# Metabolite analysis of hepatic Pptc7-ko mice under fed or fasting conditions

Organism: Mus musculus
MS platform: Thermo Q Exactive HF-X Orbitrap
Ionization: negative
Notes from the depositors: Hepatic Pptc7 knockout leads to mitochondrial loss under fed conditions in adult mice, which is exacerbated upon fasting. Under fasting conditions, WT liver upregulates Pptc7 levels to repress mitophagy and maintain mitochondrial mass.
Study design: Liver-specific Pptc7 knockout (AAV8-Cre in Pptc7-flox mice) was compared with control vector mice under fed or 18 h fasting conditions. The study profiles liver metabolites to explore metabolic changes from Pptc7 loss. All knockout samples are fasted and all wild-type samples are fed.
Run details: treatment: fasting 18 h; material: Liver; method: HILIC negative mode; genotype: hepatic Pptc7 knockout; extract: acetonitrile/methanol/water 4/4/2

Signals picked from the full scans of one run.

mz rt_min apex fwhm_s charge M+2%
823.5623 7.37 1.0e6 3 1 -
843.5504 7.37 9.1e5 3 1 -
229.0440 7.39 1.5e6 8 1 -
280.2364 7.39 8.7e5 12 - -
79.9564 7.40 2.2e6 7 - -
770.5714 7.40 1.7e6 3 1 -
120.0375 7.40 1.2e6 26 - -
140.9859 7.40 7.9e5 2 - -
125.9900 7.40 6.7e5 7 - -
114.9354 7.41 1.7e6 3 - -
814.5620 7.42 6.5e6 3 1 -
151.0605 7.42 5.5e6 7 1 -
129.0185 7.42 2.1e6 4 - -
898.5805 7.42 2.0e6 4 1 28
99.0078 7.42 1.9e6 7 - -
799.5620 7.42 1.7e6 3 1 26
452.2786 7.42 1.5e6 8 1 -
740.5248 7.42 9.9e5 4 1 -
819.5508 7.43 1.5e6 3 1 26
802.5595 7.43 6.7e5 3 1 -
790.5620 7.45 1.7e6 3 1 -
325.1077 7.45 9.5e5 13 1 -
788.5467 7.45 6.6e5 4 1 -
253.2174 7.46 3.1e6 8 1 -
140.9076 7.46 1.7e6 25 - -
792.5769 7.46 1.7e6 3 1 -
91.0292 7.46 1.4e6 17 - -
217.0350 7.48 2.3e6 5 1 -
68.0132 7.48 1.5e6 311 - -
132.8671 7.48 1.5e6 4 - -
251.2017 7.48 7.4e5 4 - -
226.0122 7.49 2.2e6 13 1 30
114.9354 7.49 1.8e6 5 - -
124.0008 7.49 1.8e6 9 - -
225.1858 7.49 1.7e6 8 1 -
143.0204 7.49 1.3e6 40 - -
810.5303 7.49 1.3e6 10 1 -
141.1233 7.49 1.2e6 8 - -
381.0094 7.49 1.0e6 10 1 -
140.9849 7.49 8.9e5 3 - -
806.4992 7.49 6.9e5 9 1 -
147.0792 7.49 6.5e5 8 - -
834.5306 7.50 1.3e6 9 1 -
127.0004 7.51 1.5e6 22 - -
68.0132 7.51 1.5e6 46 - -
123.9012 7.52 5.1e6 35 - -
116.0246 7.52 2.6e6 81 - -
227.2015 7.52 2.5e6 7 1 -
135.9702 7.52 2.5e6 19 - -
85.0034 7.52 2.3e6 13 - -
114.9354 7.52 1.8e6 19 - -
132.8671 7.52 1.8e6 2 - -
158.9384 7.52 1.4e6 7 - -
125.8992 7.53 2.3e6 32 - -
102.0188 7.54 1.5e6 27 - -
243.0622 7.55 3.7e6 6 1 -
141.1268 7.55 7.4e5 6 - -
147.9622 7.55 6.6e5 30 - -
142.0502 7.56 8.1e5 10 - -
141.0461 7.56 7.3e5 12 - -
127.8964 7.57 7.2e5 45 - -
148.9058 7.58 7.1e5 9 - -
167.9311 7.59 1.5e6 31 - -
103.1058 7.59 8.1e5 6 - -
146.9077 7.60 1.8e6 28 - -
227.1287 7.60 1.1e6 5 - -
85.0034 7.61 1.9e6 24 - -
761.5826 7.61 1.2e6 8 - -
148.9058 7.61 8.7e5 6 - -
294.0833 7.61 6.8e5 12 - -
73.0285 7.64 3.2e6 9 1 -
140.9076 7.65 1.4e6 9 - -
524.2788 7.65 1.2e6 5 1 -
201.0172 7.65 1.1e6 8 - -
146.8496 7.65 1.1e6 9 - -
147.0793 7.65 6.6e5 9 - -
199.0275 7.66 1.9e6 9 - -
267.0464 7.66 1.8e6 9 1 -
219.9782 7.66 1.8e6 11 - -
500.2787 7.66 1.1e6 3 - -
245.0433 7.66 6.9e5 5 - -
305.0557 7.67 4.0e6 6 1 -
264.0048 7.67 1.7e6 6 - -
207.0871 7.67 1.5e6 5 1 -
349.0819 7.67 1.4e6 5 1 -
387.0589 7.67 1.4e6 7 1 -
277.0566 7.67 1.3e6 11 - -
289.0782 7.67 1.1e6 6 1 18
311.0726 7.67 1.1e6 5 - -
431.0851 7.67 9.7e5 6 1 -
160.9980 7.67 6.7e5 9 - -
355.0987 7.67 6.6e5 5 - -
333.1043 7.67 6.4e5 5 1 -
174.9919 7.68 1.0e6 20 - -
343.0324 7.69 1.4e6 11 1 -
245.0516 7.69 1.3e6 8 - -
295.0672 7.69 8.5e5 12 - -
277.0053 7.69 8.3e5 12 - -
303.2331 7.71 1.6e6 5 1 -
181.0501 7.72 4.7e6 4 1 -
